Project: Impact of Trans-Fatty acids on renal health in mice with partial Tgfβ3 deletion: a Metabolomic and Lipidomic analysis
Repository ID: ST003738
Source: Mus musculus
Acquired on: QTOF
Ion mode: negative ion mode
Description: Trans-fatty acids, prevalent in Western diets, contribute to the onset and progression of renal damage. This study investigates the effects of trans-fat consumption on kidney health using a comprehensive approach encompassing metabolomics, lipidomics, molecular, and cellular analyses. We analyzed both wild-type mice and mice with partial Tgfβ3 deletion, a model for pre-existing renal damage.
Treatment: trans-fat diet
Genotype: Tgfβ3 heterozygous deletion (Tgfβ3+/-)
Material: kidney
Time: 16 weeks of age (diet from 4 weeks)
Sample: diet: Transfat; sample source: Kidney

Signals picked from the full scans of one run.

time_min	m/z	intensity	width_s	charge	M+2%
27.03	344.863	1.1e3	28	-	-
27.05	305.862	1.7e3	18	-	-
27.08	184.921	1.0e3	113	-	-
27.10	160.842	2.9e3	480	-	-
27.10	290.934	1.2e3	127	-	-
27.12	184.889	9.6e2	27	-	-
27.13	236.928	1.4e3	110	-	-
27.13	229.917	1.2e3	45	-	-
27.13	248.883	1.2e3	10	-	-
27.13	57.961	9.6e2	46	-	-
27.15	207.920	1.8e3	490	-	-
27.15	523.779	1.1e3	193	-	-
27.15	392.884	1.0e3	25	-	-
27.15	233.945	9.8e2	6	-	-
27.17	262.911	1.2e3	115	-	-
27.17	144.870	1.1e3	37	-	-
27.18	152.900	1.2e3	58	-	-
27.18	466.828	1.2e3	89	-	-
27.18	542.824	1.0e3	98	-	-
27.20	123.878	1.7e3	451	-	-
27.20	162.933	1.1e3	6	-	-
27.22	246.936	1.2e3	65	-	-
27.23	162.839	2.7e3	476	-	-
27.23	233.939	9.9e2	7	-	-
27.25	378.980	9.6e2	30	-	-
27.25	257.921	9.5e2	11	-	-
27.27	390.874	9.9e2	25	-	-
27.28	276.897	1.2e3	22	-	-
27.28	371.901	1.1e3	104	-	-
27.28	416.848	9.9e2	43	-	-
27.30	191.949	2.9e3	255	-	-
27.30	342.850	1.1e3	20	-	-
27.30	458.864	1.0e3	17	-	-
27.30	478.823	1.0e3	30	-	-
27.33	164.928	3.1e3	694	-	-
27.33	393.172	1.4e3	774	-	-
27.33	171.875	1.1e3	68	-	-
27.35	297.901	1.1e3	13	-	-
27.37	340.984	1.2e3	36	-	-
27.37	190.887	1.0e3	58	-	-
27.38	788.946	1.2e3	475	-	-
27.38	480.880	1.2e3	310	-	-
27.38	351.906	1.1e3	46	-	-
27.40	336.865	2.5e3	45	-	-
27.42	219.961	1.5e3	23	-	-
27.42	239.948	1.3e3	29	-	-
27.43	97.946	1.1e3	41	-	-
27.45	219.951	1.5e3	8	-	-
27.45	154.991	1.4e3	29	-	-
27.45	201.893	9.8e2	93	-	-
27.47	105.014	1.6e3	226	-	-
27.47	151.896	9.9e2	6	-	-
27.48	295.990	1.4e3	66	-	-
27.48	398.881	1.1e3	74	-	-
27.52	148.953	1.1e3	9	-	-
27.55	118.944	2.0e3	76	-	-
27.55	248.884	1.2e3	24	-	-
27.55	216.872	9.9e2	27	-	-
27.55	255.939	9.6e2	36	-	-
27.57	660.820	1.2e3	367	-	-
27.57	460.001	1.1e3	77	-	-
27.58	143.937	1.8e3	65	-	-
27.60	297.901	9.7e2	13	-	-
27.60	323.898	9.5e2	11	-	-
27.62	324.889	2.0e3	220	-	-
27.62	556.813	1.1e3	306	-	-
27.63	144.922	1.1e3	7	-	-
27.63	181.926	1.1e3	48	-	-
27.63	474.192	9.8e2	8	-	-
27.67	336.859	2.4e3	18	-	-
27.67	336.877	1.8e3	9	-	-
27.67	681.057	1.1e3	197	-	-
27.67	1049.934	1.1e3	460	-	-
27.67	376.950	1.1e3	23	-	-
27.70	151.895	9.6e2	8	-	-
27.72	267.934	1.3e3	69	-	-
27.73	233.938	1.1e3	14	-	-
27.73	236.946	1.0e3	45	-	-
27.75	148.953	1.3e3	8	-	-
27.75	88.934	1.0e3	24	-	-
27.77	451.970	1.0e3	15	-	-
27.77	624.800	9.4e2	34	-	-
27.78	342.850	1.2e3	49	-	-
27.78	304.983	1.0e3	85	-	-
27.80	278.906	1.0e3	6	-	-
27.80	354.980	1.0e3	22	-	-
27.80	266.151	9.7e2	9	-	-
27.82	61.989	1.4e3	157	-	-
27.82	144.870	1.0e3	24	-	-
27.83	367.903	9.7e2	116	-	-
27.85	180.915	1.9e3	11	-	-
27.85	56.964	1.1e3	18	-	-
27.85	291.887	1.0e3	18	-	-
27.85	84.939	1.0e3	12	-	-
27.87	744.779	1.0e3	42	-	-
27.88	217.952	1.1e3	222	-	-
27.88	200.986	9.5e2	31	-	-
27.90	250.145	1.2e3	13	-	-
27.92	130.888	2.6e3	501	-	-
27.92	188.947	2.0e3	60	-	-
27.92	351.906	1.2e3	39	-	-
27.92	392.883	9.9e2	41	-	-
27.95	148.950	1.0e3	19	-	-
27.97	250.982	1.1e3	58	-	-
27.97	225.915	1.1e3	11	-	-
28.00	221.025	1.2e3	337	-	-
28.00	248.883	1.2e3	13	-	-
28.00	582.879	1.0e3	53	-	-
28.00	390.875	9.9e2	50	-	-
28.02	204.890	1.1e3	14	-	-
28.05	670.029	1.1e3	83	-	-
28.07	191.001	1.1e3	17	-	-
28.07	184.921	1.1e3	134	-	-
28.07	162.933	1.1e3	47	-	-
28.08	534.019	9.8e2	23	-	-
28.10	1026.124	9.7e2	59	-	-
28.12	416.848	1.1e3	40	-	-
28.13	489.827	1.3e3	398	-	-
28.15	233.945	1.4e3	42	-	-
28.15	97.946	1.1e3	17	-	-
28.17	295.990	1.2e3	57	-	-
28.17	255.939	9.9e2	32	-	-
28.17	411.880	9.6e2	7	-	-
28.18	266.151	1.0e3	14	-	-
28.18	246.936	9.6e2	19	-	-
28.20	339.875	1.2e3	187	-	-
28.20	229.917	1.1e3	27	-	-
28.20	262.912	1.0e3	14	-	-
28.20	598.007	9.6e2	18	-	-
28.22	219.966	1.8e3	228	-	-
28.22	116.928	1.5e3	232	-	-
28.22	219.951	1.2e3	12	-	-
28.22	656.031	1.1e3	81	-	-
28.22	494.872	9.7e2	17	-	-
28.23	680.057	1.8e3	312	-	-
28.23	151.894	1.0e3	13	-	-
28.23	196.920	9.8e2	11	-	-
28.25	376.950	1.3e3	24	-	-
28.25	620.779	1.1e3	392	-	-
28.25	392.886	1.0e3	18	-	-
28.27	233.929	1.1e3	9	-	-
28.27	542.822	9.5e2	12	-	-
28.30	148.954	1.1e3	16	-	-
28.32	336.864	2.6e3	24	-	-
28.32	480.815	1.1e3	29	-	-
28.33	236.928	1.4e3	58	-	-
28.33	521.775	1.3e3	508	-	-
28.33	321.893	1.2e3	117	-	-
28.37	449.970	1.1e3	80	-	-
28.37	392.882	1.1e3	20	-	-
28.38	166.866	9.6e2	29	-	-
28.38	239.947	9.6e2	29	-	-
28.40	143.938	1.6e3	20	-	-
28.40	270.972	9.4e2	8	-	-
28.43	291.884	1.2e3	48	-	-
28.43	411.880	1.1e3	35	-	-
28.43	371.901	9.7e2	60	-	-
28.45	258.982	1.1e3	88	-	-
28.45	448.975	9.9e2	14	-	-
28.47	453.788	1.3e3	59	-	-
28.47	225.915	1.2e3	26	-	-
28.48	494.876	1.0e3	11	-	-
28.48	507.875	9.7e2	14	-	-
28.48	413.001	9.6e2	12	-	-
28.48	466.828	9.5e2	18	-	-
28.50	340.985	1.2e3	69	-	-
28.52	478.824	9.9e2	12	-	-
28.53	511.821	1.3e3	624	-	-
28.53	171.875	1.1e3	33	-	-
28.55	539.897	9.5e2	61	-	-
28.57	267.934	1.1e3	25	-	-
28.57	439.889	1.0e3	132	-	-
28.57	204.891	9.7e2	37	-	-
28.58	166.923	1.2e3	91	-	-
28.58	335.862	1.0e3	34	-	-
28.60	248.884	1.2e3	52	-	-
28.60	164.837	1.1e3	26	-	-
28.60	178.911	1.1e3	23	-	-
28.60	97.946	1.1e3	79	-	-
28.62	188.941	1.8e3	18	-	-
28.62	191.001	1.2e3	51	-	-
28.62	610.805	9.6e2	8	-	-
28.63	148.949	1.1e3	18	-	-
28.63	57.961	1.0e3	13	-	-
28.63	181.992	9.5e2	13	-	-
28.65	266.151	1.1e3	15	-	-
28.65	340.204	9.4e2	49	-	-
28.67	336.861	2.5e3	24	-	-
28.67	219.951	1.4e3	18	-	-
28.67	225.915	1.1e3	9	-	-
28.68	170.871	2.0e3	371	-	-
28.68	336.876	2.0e3	5	-	-
28.68	351.906	1.0e3	51	-	-
28.68	367.902	9.8e2	12	-	-
28.70	744.780	9.8e2	11	-	-
28.72	340.857	1.8e3	365	-	-
28.72	248.937	1.0e3	34	-	-
28.73	100.953	3.3e3	8	-	-
28.73	134.988	1.3e3	242	-	-
28.73	881.945	1.0e3	19	-	-
